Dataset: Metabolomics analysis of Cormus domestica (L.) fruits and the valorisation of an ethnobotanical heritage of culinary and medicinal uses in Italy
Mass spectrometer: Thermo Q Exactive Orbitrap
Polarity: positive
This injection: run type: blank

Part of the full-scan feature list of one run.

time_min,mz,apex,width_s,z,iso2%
9.25,281.172,5.6e6,3,1,-
9.34,365.135,1.9e7,4,1,3
9.34,163.075,3.9e6,4,1,-
9.34,195.101,9.6e6,3,1,-
9.35,273.146,1.1e7,3,1,-
9.35,161.096,6.4e6,5,1,-
9.38,255.193,3.3e6,5,1,-
9.38,289.177,3.7e7,3,1,1
9.38,249.185,3.0e7,2,1,1
9.38,284.222,5.8e6,3,1,-
9.38,201.088,5.7e6,3,1,-
9.38,159.117,4.8e6,3,1,-
9.38,305.151,3.3e6,3,1,-
9.41,251.164,4.6e6,3,1,-
9.44,301.141,1.9e8,2,1,2
9.44,279.159,8.1e7,2,1,2
9.44,149.023,1.9e7,2,1,-
9.44,249.185,1.7e7,3,1,-
9.44,181.049,8.0e6,3,1,-
9.44,579.292,7.8e6,2,1,7
9.44,163.039,7.1e6,3,1,-
9.44,324.216,5.1e6,3,1,-
9.44,317.115,4.6e6,3,1,-
9.44,159.117,4.5e6,2,1,-
9.44,338.232,4.4e6,3,1,-
9.44,205.086,4.1e6,2,1,-
9.45,291.229,5.2e6,3,1,-
9.46,242.284,5.0e6,3,1,-
9.48,335.125,1.3e7,2,1,-
9.48,313.143,4.2e6,3,1,-
9.49,116.986,4.0e7,22,-,-
9.49,289.154,2.6e7,3,1,1
9.49,267.172,2.1e7,3,1,-
9.50,281.172,2.2e7,3,1,-
9.50,259.190,8.7e6,3,1,-
9.51,228.268,7.8e6,3,1,-
9.52,279.159,1.7e8,2,1,1
9.52,149.023,5.4e7,2,1,-
9.52,181.049,2.4e7,2,1,-
9.52,205.086,2.2e7,2,1,-
9.52,163.039,2.1e7,2,1,-
9.52,310.235,9.7e6,3,1,-
9.52,288.253,7.3e6,2,1,-
9.52,317.115,7.3e6,3,1,7
9.52,338.232,6.6e6,3,1,-
9.52,301.141,3.1e8,3,1,2
9.52,579.292,2.5e7,2,1,7
9.52,324.216,8.5e6,3,1,-
9.54,273.182,2.7e7,3,1,1
9.54,251.200,1.6e7,3,1,-
9.54,351.214,3.9e6,3,1,-
9.59,383.204,2.7e7,3,1,3
9.59,361.222,3.4e6,3,1,-
9.60,295.167,1.4e7,3,1,-
9.61,293.172,3.9e6,3,1,-
9.61,200.201,5.4e6,3,1,-
9.61,222.182,3.5e6,3,1,-
9.63,293.208,4.0e6,3,1,-
9.66,332.331,9.8e6,2,1,-
9.68,116.986,3.9e7,4,-,-
9.75,295.188,1.0e8,2,1,2
9.75,315.193,3.6e6,2,1,-
9.76,273.206,5.3e7,2,1,2
9.76,290.232,1.7e7,2,1,-
9.76,231.159,4.5e6,2,1,-
9.76,318.263,3.7e6,2,1,-
9.77,283.149,9.8e6,2,1,5
9.77,291.194,3.5e6,4,1,-
9.77,269.208,1.8e7,2,1,-
9.77,305.131,7.4e6,3,1,-
9.78,224.056,3.4e6,2,1,-
9.80,326.378,1.0e7,2,1,-
9.80,199.169,1.6e7,2,1,-
9.80,304.248,1.1e7,2,1,-
9.80,111.117,6.6e6,2,1,-
9.80,287.221,5.2e6,2,1,-
9.81,309.203,7.0e7,2,1,1
9.82,293.208,7.6e6,3,1,-
9.82,313.234,5.8e6,3,1,-
9.82,365.229,4.6e6,2,1,-
9.82,295.188,3.5e7,3,1,-
9.84,315.156,5.1e6,2,1,-
9.84,357.261,4.0e6,2,1,-
9.87,269.208,5.0e6,2,1,-
9.88,284.331,6.2e6,3,1,-
9.89,609.339,3.7e7,2,1,8
9.89,425.214,3.1e7,3,1,3
9.89,403.232,7.2e6,2,1,-
9.89,604.383,3.7e6,2,1,-
9.89,330.336,3.6e6,3,1,-
9.91,393.308,5.1e6,2,1,-
9.91,371.326,4.5e6,2,1,-
9.93,353.266,6.9e6,2,1,-
9.98,116.986,4.0e7,1,-,-
10.02,402.357,1.0e7,3,1,4
10.04,360.362,9.6e6,3,1,4
10.06,379.245,5.1e6,2,1,-
10.07,116.986,3.9e7,9,-,-
10.08,309.203,2.3e7,2,1,1
10.08,307.224,1.0e7,2,1,-
10.08,287.221,6.0e6,2,1,-
10.08,353.266,5.2e6,3,1,-
10.08,285.242,3.3e6,3,1,-
10.12,321.240,3.4e6,3,1,-
10.16,116.986,4.1e7,6,-,-
10.20,323.255,5.9e6,2,1,-
10.20,283.263,3.3e6,3,1,-
10.22,228.232,6.5e6,3,1,-
10.22,250.214,6.0e6,2,1,-
10.22,312.362,5.6e6,3,1,-
10.25,384.193,4.2e6,2,1,-
10.25,297.240,6.6e6,3,1,-
10.27,365.266,1.4e7,2,1,-
10.27,393.261,4.6e6,2,1,-
10.28,149.012,8.7e7,144,-,-
10.28,341.266,1.8e7,3,1,-
10.29,385.292,2.9e7,3,1,3
10.30,429.318,3.0e7,3,1,4
10.30,468.389,5.6e6,3,1,-
10.30,424.363,5.2e6,3,1,-
10.30,380.337,4.0e6,3,1,-
10.30,473.344,1.7e7,3,1,4
10.30,321.240,9.3e6,2,1,-
10.30,512.415,4.5e6,4,1,-
10.31,517.370,9.1e6,4,1,6
10.31,605.423,4.1e6,4,1,7
10.31,323.219,2.2e7,2,1,2
10.31,561.397,6.4e6,5,1,7
10.31,301.237,5.9e6,2,1,-
10.31,177.980,3.7e6,14,-,-
10.33,388.393,2.8e7,3,1,4
10.36,325.235,8.3e6,2,1,-
10.36,313.177,6.6e6,2,1,-
10.37,333.240,1.5e7,5,1,-
10.38,253.213,5.6e6,2,1,-
10.38,367.281,9.9e6,4,1,-
10.40,297.240,2.3e7,2,1,-
10.40,275.258,3.3e6,2,1,-
10.41,337.235,2.0e7,2,1,2
10.41,335.255,1.5e7,3,1,-
10.41,315.253,5.2e6,2,1,-
10.41,341.266,1.4e7,2,1,-
10.42,385.292,7.7e6,2,1,-
10.42,429.318,5.1e6,3,1,-
10.44,357.203,4.5e6,3,1,-
10.47,407.276,4.0e6,2,1,-
10.48,311.255,1.4e7,3,1,-
10.49,355.282,4.2e7,3,1,3
10.50,399.308,5.6e7,3,1,3
10.50,394.352,7.4e6,3,1,-
10.50,438.378,6.4e6,3,1,-
10.50,619.438,5.9e6,5,1,10
10.50,482.405,5.6e6,5,1,-
10.50,350.326,3.8e6,3,1,-
10.50,377.326,3.8e6,3,1,-
10.50,663.465,3.6e6,5,1,-
10.50,570.457,3.6e6,5,1,-
10.50,443.334,3.9e7,3,1,4
10.50,487.360,2.1e7,4,1,5
10.50,531.386,1.3e7,5,1,6
10.50,575.412,8.8e6,5,1,7
10.51,526.431,5.3e6,5,-,-
10.52,116.986,4.6e7,6,-,-
10.52,337.235,2.1e7,2,1,2
10.52,315.253,4.8e6,2,1,-
10.53,337.271,9.4e6,2,1,-
10.59,149.012,9.5e7,23,-,-
10.59,116.986,4.3e7,2,-,-
10.62,116.986,4.4e7,2,-,-
10.65,278.245,1.0e7,2,1,-
10.65,256.263,9.5e6,2,1,-
10.66,335.255,1.2e7,2,1,-
10.68,325.271,7.9e6,4,1,-
10.69,349.271,5.8e6,2,1,-
10.69,353.266,3.7e6,3,1,-
10.69,589.428,3.7e6,5,1,-
10.69,408.368,3.6e6,2,1,-
10.69,452.394,3.5e6,3,1,-
10.69,496.420,3.4e6,3,1,-
10.69,540.446,3.4e6,4,1,-
10.69,368.425,3.4e6,3,1,-
10.69,369.297,2.3e7,3,1,3
10.69,413.323,2.0e7,3,1,3
10.69,457.349,1.6e7,3,1,4
10.69,501.376,9.9e6,5,1,5
10.69,545.402,6.0e6,5,1,-
10.70,351.250,1.4e7,2,1,-
10.72,304.261,1.8e7,2,1,-
10.72,356.279,1.3e7,2,1,-
10.72,249.185,5.1e6,2,1,-
10.73,361.234,9.5e6,2,1,-
10.75,353.266,7.4e7,2,1,2
10.79,249.185,7.1e6,2,1,-
10.79,361.234,6.9e6,2,1,-
10.79,356.279,3.9e6,2,1,-
10.81,379.281,2.0e7,2,1,-
10.81,325.271,3.4e6,2,1,-
10.82,369.297,3.7e6,2,1,-
10.83,116.986,5.0e7,15,-,-
10.84,408.308,3.9e6,2,1,-
